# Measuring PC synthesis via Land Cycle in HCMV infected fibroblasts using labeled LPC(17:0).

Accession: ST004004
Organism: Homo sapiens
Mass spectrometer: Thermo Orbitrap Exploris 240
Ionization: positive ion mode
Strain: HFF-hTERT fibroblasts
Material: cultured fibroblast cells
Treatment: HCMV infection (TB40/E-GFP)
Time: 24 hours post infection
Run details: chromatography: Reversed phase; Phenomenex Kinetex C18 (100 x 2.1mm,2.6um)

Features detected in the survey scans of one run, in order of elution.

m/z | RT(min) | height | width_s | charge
665.4668 | 3.15 | 1.2e5 | 18 | -
380.2796 | 3.15 | 9.2e4 | 13 | 1
636.2078 | 3.19 | 7.1e5 | 36 | 1
350.8925 | 3.20 | 9.1e4 | 44 | -
621.4405 | 3.20 | 8.7e4 | 25 | -
641.1632 | 3.21 | 1.9e5 | 35 | -
619.1809 | 3.24 | 7.5e4 | 35 | -
620.4370 | 3.28 | 2.5e5 | 33 | -
468.3085 | 3.28 | 1.0e5 | 38 | -
576.4109 | 3.30 | 2.1e5 | 28 | 1
417.3364 | 3.30 | 1.0e5 | 49 | 1
532.3844 | 3.31 | 1.3e5 | 35 | 1
642.1666 | 3.31 | 8.3e4 | 31 | -
282.9050 | 3.38 | 8.5e4 | 69 | -
282.2791 | 3.40 | 9.5e4 | 55 | -
488.3583 | 3.41 | 7.6e4 | 28 | 1
500.2774 | 3.53 | 1.0e5 | 51 | -
288.9220 | 3.56 | 1.5e5 | 123 | -
794.1672 | 3.57 | 1.4e5 | 40 | -
849.1174 | 3.58 | 1.3e5 | 24 | -
853.1289 | 3.59 | 1.6e5 | 19 | 1
921.1162 | 3.63 | 9.8e4 | 41 | 1
876.1357 | 3.63 | 8.7e4 | 21 | 1
859.1462 | 3.64 | 1.3e5 | 42 | -
856.2813 | 3.64 | 8.3e4 | 13 | -
807.1324 | 3.65 | 2.5e5 | 41 | 1
769.1754 | 3.68 | 1.8e5 | 18 | 1
371.1628 | 3.73 | 9.6e4 | 54 | -
1214.3131 | 3.75 | 3.7e5 | 36 | -
494.3242 | 3.96 | 3.2e5 | 44 | -
1215.3167 | 3.99 | 2.7e5 | 37 | -
284.3311 | 3.99 | 8.0e4 | 40 | -
860.1492 | 3.99 | 6.7e4 | 40 | -
870.2970 | 4.04 | 3.5e5 | 43 | -
425.2146 | 4.04 | 2.7e5 | 24 | -
1219.2691 | 4.07 | 1.1e5 | 35 | 1
495.3276 | 4.07 | 9.5e4 | 35 | 1
426.2180 | 4.07 | 7.1e4 | 20 | -
1216.3195 | 4.08 | 1.1e5 | 44 | -
329.1596 | 4.10 | 1.3e5 | 21 | -
302.3054 | 4.10 | 1.3e5 | 42 | -
482.3242 | 4.10 | 9.3e4 | 24 | -
871.3001 | 4.11 | 1.8e5 | 22 | -
403.2328 | 4.14 | 3.5e5 | 23 | 1
504.3532 | 4.14 | 9.1e4 | 21 | -
329.2112 | 4.14 | 7.1e4 | 26 | 1
1000.1781 | 4.15 | 1.0e5 | 18 | -
301.2162 | 4.15 | 7.5e4 | 22 | -
1041.1588 | 4.16 | 1.5e5 | 23 | 1
1045.1708 | 4.16 | 1.2e5 | 20 | 1
1051.1878 | 4.16 | 1.1e5 | 15 | 1
982.2559 | 4.16 | 9.4e4 | 17 | -
1068.1784 | 4.20 | 1.3e5 | 20 | -
1048.3229 | 4.20 | 7.1e4 | 13 | -
1062.3392 | 4.21 | 3.0e5 | 17 | -
568.3399 | 4.21 | 1.3e5 | 20 | -
385.2739 | 4.22 | 3.1e5 | 16 | -
362.2772 | 4.22 | 1.0e5 | 24 | -
274.2741 | 4.22 | 7.8e4 | 22 | -
525.2782 | 4.23 | 1.6e5 | 24 | -
999.1741 | 4.23 | 1.6e5 | 18 | -
570.2566 | 4.24 | 1.6e5 | 25 | 1
1233.2010 | 4.24 | 9.3e4 | 13 | -
1411.3119 | 4.24 | 6.8e4 | 11 | 1
544.3398 | 4.26 | 5.0e5 | 18 | -
1406.3556 | 4.26 | 3.6e5 | 13 | 1
527.2963 | 4.26 | 3.2e5 | 23 | -
546.2568 | 4.26 | 2.7e5 | 24 | -
1254.3818 | 4.26 | 1.7e5 | 11 | -
520.3400 | 4.26 | 1.7e5 | 20 | 1
412.3422 | 4.26 | 1.2e5 | 18 | -
372.3473 | 4.26 | 8.7e4 | 24 | -
386.2772 | 4.26 | 7.7e4 | 17 | -
1009.7661 | 4.26 | 6.8e4 | 9 | -
524.2748 | 4.27 | 6.2e5 | 25 | -
1237.2126 | 4.27 | 7.7e4 | 14 | 1
385.1785 | 4.28 | 1.1e5 | 24 | 1
1191.2156 | 4.28 | 8.3e4 | 11 | 1
361.2738 | 4.29 | 3.9e5 | 25 | -
548.2750 | 4.29 | 3.8e5 | 23 | 1
513.3711 | 4.29 | 2.6e5 | 22 | -
1063.3420 | 4.29 | 1.9e5 | 15 | -
828.2500 | 4.30 | 3.4e5 | 15 | -
509.3433 | 4.30 | 1.9e5 | 21 | -
1174.2985 | 4.30 | 9.1e4 | 14 | -
545.3433 | 4.31 | 1.4e5 | 21 | -
1178.2508 | 4.32 | 1.3e5 | 16 | -
540.2395 | 4.32 | 7.5e4 | 21 | -
547.2601 | 4.32 | 7.1e4 | 18 | -
372.1595 | 4.33 | 1.5e5 | 16 | -
1255.3847 | 4.33 | 1.1e5 | 14 | -
514.3747 | 4.33 | 1.1e5 | 14 | -
644.4944 | 4.33 | 8.0e4 | 12 | 1
746.5627 | 4.33 | 7.1e4 | 16 | -
390.1700 | 4.34 | 1.2e5 | 14 | -
312.1828 | 4.34 | 1.0e5 | 15 | -
608.2272 | 4.34 | 6.8e4 | 18 | -
488.2747 | 4.35 | 1.2e5 | 13 | -
508.3398 | 4.36 | 7.4e5 | 21 | -
466.2928 | 4.36 | 2.0e5 | 17 | -
360.3625 | 4.36 | 2.0e5 | 18 | 1
554.2880 | 4.36 | 1.7e5 | 18 | -
572.3347 | 4.36 | 1.6e5 | 18 | 1
678.2546 | 4.36 | 1.3e5 | 27 | 1
1083.7734 | 4.36 | 8.3e4 | 9 | -
401.3457 | 4.36 | 7.8e4 | 10 | -
325.2738 | 4.36 | 7.7e4 | 21 | -
490.2926 | 4.37 | 8.8e4 | 22 | -
296.2948 | 4.38 | 8.7e4 | 16 | -
273.0910 | 4.40 | 1.6e5 | 17 | -
762.2188 | 4.40 | 7.2e4 | 6 | -
311.1794 | 4.41 | 3.0e5 | 18 | -
228.2322 | 4.42 | 4.3e5 | 20 | 1
400.3423 | 4.42 | 2.7e5 | 18 | -
552.2698 | 4.42 | 1.1e5 | 17 | -
600.4682 | 4.42 | 9.2e4 | 16 | -
550.2908 | 4.43 | 1.9e5 | 19 | -
529.3121 | 4.43 | 1.5e5 | 19 | -
416.2949 | 4.43 | 1.5e5 | 12 | 1
570.3556 | 4.43 | 1.2e5 | 17 | 1
556.4420 | 4.43 | 1.1e5 | 13 | 1
572.2726 | 4.43 | 8.9e4 | 16 | 1
346.3316 | 4.43 | 7.4e4 | 18 | -
530.2878 | 4.44 | 2.7e5 | 18 | 1
658.5101 | 4.44 | 1.2e5 | 25 | 1
316.3210 | 4.44 | 9.5e4 | 18 | -
569.3085 | 4.44 | 7.0e4 | 15 | -
387.2896 | 4.45 | 1.8e5 | 18 | 1
337.1563 | 4.45 | 1.4e5 | 13 | -
614.4839 | 4.45 | 1.3e5 | 24 | 1
402.3943 | 4.47 | 1.6e5 | 16 | -
808.2163 | 4.47 | 8.8e4 | 12 | 2
1598.3984 | 4.47 | 8.2e4 | 11 | -
528.3088 | 4.48 | 4.9e5 | 18 | -
512.4158 | 4.49 | 1.1e5 | 13 | 1
551.2940 | 4.49 | 8.1e4 | 13 | -
454.2929 | 4.52 | 1.4e5 | 15 | -
426.3579 | 4.53 | 2.1e5 | 15 | -
580.3611 | 4.53 | 1.3e5 | 16 | 1
476.2750 | 4.53 | 8.6e4 | 14 | 1
546.3556 | 4.54 | 3.2e5 | 16 | 1
594.3769 | 4.54 | 1.7e5 | 15 | 1
518.3218 | 4.54 | 1.6e5 | 16 | -
702.5365 | 4.54 | 9.5e4 | 23 | -
649.4272 | 4.54 | 8.2e4 | 15 | -
424.3634 | 4.54 | 6.9e4 | 13 | -
828.2501 | 4.55 | 5.0e5 | 11 | -
285.2424 | 4.55 | 1.6e5 | 13 | -
468.3895 | 4.55 | 7.6e4 | 14 | -
502.3744 | 4.55 | 7.3e4 | 14 | -
833.2054 | 4.56 | 3.1e5 | 11 | 1
1367.2854 | 4.57 | 3.8e5 | 16 | 1
829.2536 | 4.58 | 2.3e5 | 10 | -
648.4237 | 4.58 | 2.0e5 | 28 | -
427.3613 | 4.58 | 6.9e4 | 13 | -
504.3087 | 4.59 | 5.0e5 | 14 | -
358.3680 | 4.59 | 3.2e5 | 14 | -
482.4052 | 4.59 | 3.2e5 | 16 | -
608.3925 | 4.59 | 2.9e5 | 14 | -
524.3349 | 4.59 | 2.1e5 | 13 | 1
325.2350 | 4.59 | 1.9e5 | 14 | -
365.1935 | 4.59 | 1.6e5 | 11 | 1
336.3261 | 4.59 | 1.3e5 | 14 | -
269.1383 | 4.59 | 1.1e5 | 8 | -
251.0468 | 4.61 | 9.4e4 | 12 | -
556.3034 | 4.61 | 9.1e4 | 11 | 1
343.2116 | 4.62 | 2.1e5 | 10 | 1
526.4313 | 4.62 | 2.0e5 | 20 | 1
501.3712 | 4.62 | 1.9e5 | 13 | -
319.2843 | 4.62 | 1.6e5 | 11 | -
505.3121 | 4.62 | 1.6e5 | 13 | -
609.3962 | 4.62 | 1.0e5 | 14 | -
421.3523 | 4.62 | 9.6e4 | 11 | -
438.3790 | 4.63 | 6.7e5 | 16 | -
444.3320 | 4.63 | 1.7e5 | 7 | 1
570.4576 | 4.63 | 1.6e5 | 25 | -
483.4087 | 4.63 | 7.4e4 | 16 | -
394.3529 | 4.64 | 2.7e5 | 18 | -
904.2372 | 4.64 | 8.5e4 | 8 | 2
339.2894 | 4.65 | 3.8e5 | 14 | 1
527.3867 | 4.65 | 3.7e5 | 20 | 1
1554.3717 | 4.65 | 2.7e5 | 16 | 1
363.2895 | 4.65 | 1.7e5 | 14 | -
275.2580 | 4.65 | 1.0e5 | 12 | -
606.3767 | 4.65 | 8.6e4 | 11 | -
480.3086 | 4.66 | 8.8e5 | 16 | 1
439.3825 | 4.66 | 1.4e5 | 20 | -
620.3923 | 4.66 | 1.4e5 | 16 | 1
241.0681 | 4.68 | 2.1e5 | 13 | 1
652.4187 | 4.69 | 7.9e4 | 20 | -
314.3417 | 4.69 | 7.3e4 | 11 | -
607.4579 | 4.70 | 1.1e5 | 5 | 2
377.3263 | 4.71 | 1.8e5 | 17 | -
524.3613 | 4.71 | 1.7e5 | 20 | 1
624.3204 | 4.71 | 8.7e4 | 11 | 1
359.3714 | 4.71 | 8.3e4 | 13 | -
574.3500 | 4.71 | 7.1e4 | 11 | 1
414.3579 | 4.72 | 8.2e5 | 14 | 1
583.3243 | 4.72 | 4.6e5 | 12 | 1
1020.2919 | 4.72 | 2.8e5 | 8 | 1
341.3050 | 4.72 | 1.8e5 | 13 | 1
1025.2473 | 4.72 | 1.5e5 | 8 | 1
645.2990 | 4.72 | 1.1e5 | 12 | 1
352.3211 | 4.72 | 1.0e5 | 13 | -
1559.3268 | 4.72 | 8.1e4 | 11 | -
303.2319 | 4.73 | 3.0e5 | 13 | 1
623.3170 | 4.74 | 2.3e5 | 13 | -
601.3349 | 4.74 | 1.5e5 | 12 | 1
551.3546 | 4.75 | 7.6e4 | 10 | -
530.3241 | 4.77 | 2.2e5 | 14 | 1
550.3505 | 4.78 | 2.9e5 | 11 | -
636.4239 | 4.78 | 2.9e5 | 14 | -
430.3891 | 4.78 | 2.0e5 | 11 | 1
634.4079 | 4.78 | 1.8e5 | 15 | 1
1212.3340 | 4.78 | 1.5e5 | 7 | 1
389.3052 | 4.78 | 9.3e4 | 11 | -
367.2843 | 4.78 | 8.6e4 | 9 | -
532.3035 | 4.79 | 8.9e4 | 13 | 1
636.4786 | 4.79 | 8.7e4 | 6 | 2
552.3062 | 4.80 | 1.0e5 | 13 | -
325.1587 | 4.80 | 8.2e4 | 10 | -
508.3036 | 4.82 | 1.6e5 | 11 | 1
289.2526 | 4.82 | 9.0e4 | 13 | 1
638.4027 | 4.82 | 8.8e4 | 14 | -
599.4077 | 4.82 | 7.1e4 | 11 | -
242.2479 | 4.82 | 6.8e4 | 20 | -
662.4392 | 4.83 | 3.0e5 | 19 | -
280.2634 | 4.83 | 2.4e5 | 10 | -
400.3786 | 4.83 | 1.8e5 | 9 | 1
666.4341 | 4.83 | 1.8e5 | 13 | 1
333.3000 | 4.83 | 1.4e5 | 22 | 1
548.3711 | 4.83 | 1.3e5 | 14 | 1
269.2475 | 4.83 | 1.3e5 | 10 | -
372.2897 | 4.83 | 1.2e5 | 9 | -
637.4271 | 4.83 | 9.5e4 | 12 | -
595.3271 | 4.83 | 7.8e4 | 11 | -
350.3266 | 4.84 | 1.1e5 | 12 | -
442.2282 | 4.84 | 7.5e4 | 6 | -
498.3998 | 4.84 | 7.0e4 | 18 | -
506.3242 | 4.85 | 1.0e5 | 8 | -
605.3564 | 4.86 | 2.7e5 | 10 | -
355.2822 | 4.86 | 2.3e5 | 13 | 1
312.2898 | 4.86 | 2.2e5 | 12 | 1
438.2980 | 4.86 | 1.8e5 | 8 | -
599.3394 | 4.86 | 1.8e5 | 11 | -
497.3760 | 4.86 | 1.6e5 | 5 | -
279.2319 | 4.86 | 9.3e4 | 15 | -
526.3147 | 4.87 | 1.6e5 | 25 | -
613.4236 | 4.87 | 1.2e5 | 9 | -
661.4913 | 4.87 | 8.6e4 | 6 | -
678.4344 | 4.87 | 7.9e4 | 16 | 1
663.4422 | 4.88 | 1.2e5 | 18 | -
420.3321 | 4.88 | 1.1e5 | 8 | -
665.4996 | 4.88 | 9.5e4 | 6 | 2
640.4184 | 4.88 | 9.2e4 | 8 | 1
339.2507 | 4.88 | 8.8e4 | 9 | -
770.4816 | 4.88 | 7.6e4 | 12 | -
667.3272 | 4.88 | 7.2e4 | 6 | -
490.2905 | 4.90 | 5.3e5 | 9 | 1
627.4389 | 4.90 | 1.2e5 | 7 | -
621.3208 | 4.90 | 1.0e5 | 9 | 1
495.3218 | 4.90 | 9.6e4 | 8 | -
606.3592 | 4.90 | 9.3e4 | 9 | -
735.3141 | 4.90 | 6.6e4 | 11 | -
698.4602 | 4.91 | 1.6e5 | 9 | 1
327.2894 | 4.91 | 1.3e5 | 11 | -
541.3835 | 4.91 | 8.7e4 | 9 | 1
716.5517 | 4.91 | 8.5e4 | 8 | 1
480.3451 | 4.91 | 7.8e4 | 13 | -
536.3620 | 4.91 | 7.7e4 | 8 | -
482.3608 | 4.92 | 2.1e5 | 11 | 1
473.3398 | 4.92 | 1.6e5 | 10 | -
556.3974 | 4.92 | 1.0e5 | 8 | -
343.1693 | 4.92 | 8.1e4 | 11 | -
494.3244 | 4.92 | 7.6e4 | 14 | -
600.3243 | 4.92 | 7.5e4 | 11 | -
512.2727 | 4.93 | 2.8e5 | 9 | 1
412.2954 | 4.93 | 7.9e4 | 9 | -
498.3794 | 4.94 | 8.2e4 | 6 | -
300.2897 | 4.95 | 1.2e5 | 9 | -
390.3134 | 4.96 | 2.9e5 | 8 | -
724.4761 | 4.96 | 1.6e5 | 8 | -
392.3106 | 4.96 | 1.1e5 | 7 | -
428.3734 | 4.97 | 1.8e5 | 9 | -
377.2663 | 4.97 | 1.6e5 | 9 | -
237.2213 | 4.97 | 1.2e5 | 9 | -
464.3133 | 4.97 | 1.2e5 | 11 | 1
672.5256 | 4.97 | 1.2e5 | 8 | 1
268.2635 | 4.97 | 9.2e4 | 9 | -
491.4340 | 4.97 | 8.8e4 | 6 | -
219.2108 | 4.97 | 6.9e4 | 10 | -
654.4343 | 4.98 | 3.1e5 | 9 | 1
263.2368 | 4.98 | 1.3e5 | 16 | -
557.3979 | 4.98 | 9.2e4 | 9 | -
259.2419 | 4.99 | 5.1e5 | 9 | 1
287.2369 | 4.99 | 1.8e5 | 11 | 1
628.4996 | 4.99 | 1.2e5 | 8 | 1
694.5200 | 4.99 | 6.8e4 | 6 | -
387.3106 | 5.01 | 7.2e4 | 9 | -
584.4732 | 5.02 | 1.8e5 | 7 | 1
870.2969 | 5.02 | 1.3e5 | 6 | 1
645.4659 | 5.02 | 1.0e5 | 4 | 2
327.2295 | 5.02 | 1.0e5 | 8 | -
667.4787 | 5.02 | 7.4e4 | 5 | 2
532.3383 | 5.03 | 4.3e5 | 18 | 1
694.4656 | 5.03 | 3.0e5 | 13 | 1
674.4622 | 5.03 | 2.1e5 | 6 | 1
427.3031 | 5.03 | 1.5e5 | 8 | 1
540.4468 | 5.03 | 1.5e5 | 8 | -
500.3946 | 5.03 | 1.5e5 | 21 | -
391.3202 | 5.03 | 1.4e5 | 10 | -
406.3681 | 5.03 | 1.3e5 | 9 | -
623.4524 | 5.03 | 1.2e5 | 6 | 2
560.5032 | 5.03 | 1.0e5 | 4 | -
324.3260 | 5.03 | 8.4e4 | 8 | -
875.2517 | 5.03 | 7.4e4 | 6 | -
835.2390 | 5.03 | 7.1e4 | 11 | -
511.5196 | 5.04 | 8.3e5 | 8 | 1
508.3762 | 5.04 | 2.7e5 | 9 | 1
668.4499 | 5.04 | 2.6e5 | 14 | 1
381.2977 | 5.04 | 1.5e5 | 9 | -
533.5017 | 5.04 | 1.4e5 | 6 | -
576.3036 | 5.04 | 9.5e4 | 10 | -
623.4112 | 5.04 | 8.6e4 | 17 | -
418.2953 | 5.04 | 7.4e4 | 7 | -
554.3217 | 5.05 | 2.0e5 | 8 | 1
574.3868 | 5.05 | 1.3e5 | 6 | 1
536.3720 | 5.05 | 1.1e5 | 9 | -
427.3893 | 5.05 | 1.0e5 | 8 | -
475.2973 | 5.06 | 8.2e4 | 16 | -
601.4397 | 5.07 | 1.0e5 | 6 | 2
637.3052 | 5.08 | 4.3e5 | 6 | 1
279.2486 | 5.08 | 2.6e5 | 8 | -
654.3319 | 5.08 | 2.4e5 | 6 | 1
375.3663 | 5.08 | 7.4e4 | 9 | -
258.2702 | 5.09 | 5.7e5 | 9 | -
738.4260 | 5.09 | 1.4e5 | 6 | 1
496.4206 | 5.09 | 1.2e5 | 7 | -
579.4264 | 5.09 | 1.2e5 | 4 | 2
712.4759 | 5.09 | 7.6e4 | 5 | -
622.4078 | 5.11 | 2.0e5 | 11 | -
557.4132 | 5.11 | 9.9e4 | 6 | 2
726.4922 | 5.11 | 8.8e4 | 6 | 1
539.5509 | 5.11 | 7.8e4 | 4 | -
541.4503 | 5.11 | 7.0e4 | 14 | -
580.3611 | 5.11 | 6.9e4 | 9 | -
513.5263 | 5.11 | 6.7e4 | 6 | -
326.3054 | 5.12 | 6.2e5 | 8 | -
336.3262 | 5.12 | 2.6e5 | 7 | -
374.3629 | 5.12 | 2.4e5 | 11 | -
348.2873 | 5.12 | 7.0e4 | 8 | -
526.2881 | 5.13 | 2.5e5 | 8 | 1
546.3530 | 5.13 | 2.1e5 | 9 | 1
526.3770 | 5.13 | 1.8e5 | 9 | -
452.3133 | 5.13 | 9.9e4 | 10 | -
530.3218 | 5.13 | 9.2e4 | 8 | -
504.3060 | 5.14 | 4.9e5 | 8 | 1
376.3188 | 5.14 | 1.6e5 | 7 | -
327.3087 | 5.15 | 1.6e5 | 7 | -
608.5225 | 5.15 | 8.9e4 | 6 | 1
692.4496 | 5.15 | 7.8e4 | 12 | 1
529.4022 | 5.16 | 7.0e5 | 8 | 1
535.3969 | 5.16 | 5.8e5 | 13 | -
669.4862 | 5.16 | 3.0e5 | 9 | 1
354.3366 | 5.16 | 2.8e5 | 8 | 1
496.3760 | 5.16 | 2.0e5 | 8 | 1
375.3106 | 5.16 | 2.0e5 | 8 | -
600.5196 | 5.16 | 1.6e5 | 9 | 1
455.4570 | 5.16 | 1.6e5 | 6 | -
251.0469 | 5.16 | 1.5e5 | 11 | -
508.3398 | 5.16 | 1.5e5 | 9 | 1
730.5676 | 5.16 | 1.2e5 | 6 | -
572.4884 | 5.16 | 9.2e4 | 9 | 1
371.1013 | 5.16 | 9.0e4 | 52 | -
393.2784 | 5.16 | 8.8e4 | 8 | -
452.3945 | 5.16 | 8.4e4 | 10 | -
720.4811 | 5.16 | 7.3e4 | 8 | -
369.2999 | 5.17 | 8.8e5 | 14 | 1
684.5467 | 5.17 | 3.0e5 | 6 | 1
770.6665 | 5.17 | 2.5e5 | 5 | 1
373.3109 | 5.17 | 2.3e5 | 8 | -
432.4047 | 5.17 | 2.1e5 | 7 | -
369.2401 | 5.17 | 2.0e5 | 7 | -
348.3109 | 5.17 | 1.7e5 | 7 | -
454.3292 | 5.17 | 1.7e5 | 9 | 1
709.5395 | 5.17 | 1.4e5 | 5 | -
681.4533 | 5.17 | 1.3e5 | 12 | -
258.2508 | 5.17 | 1.1e5 | 6 | -
441.2801 | 5.17 | 1.0e5 | 7 | -
418.3141 | 5.17 | 8.6e4 | 6 | -
367.3319 | 5.17 | 7.5e4 | 14 | -
688.4547 | 5.17 | 7.0e4 | 17 | -
379.2626 | 5.18 | 6.0e5 | 8 | -
401.2445 | 5.18 | 4.2e5 | 8 | 1
423.2692 | 5.18 | 2.4e5 | 8 | -
415.2367 | 5.18 | 2.1e5 | 7 | 1
378.2663 | 5.18 | 1.8e5 | 8 | -
437.2186 | 5.18 | 1.4e5 | 8 | -
476.3114 | 5.18 | 1.0e5 | 8 | -
396.2768 | 5.18 | 7.0e4 | 6 | -
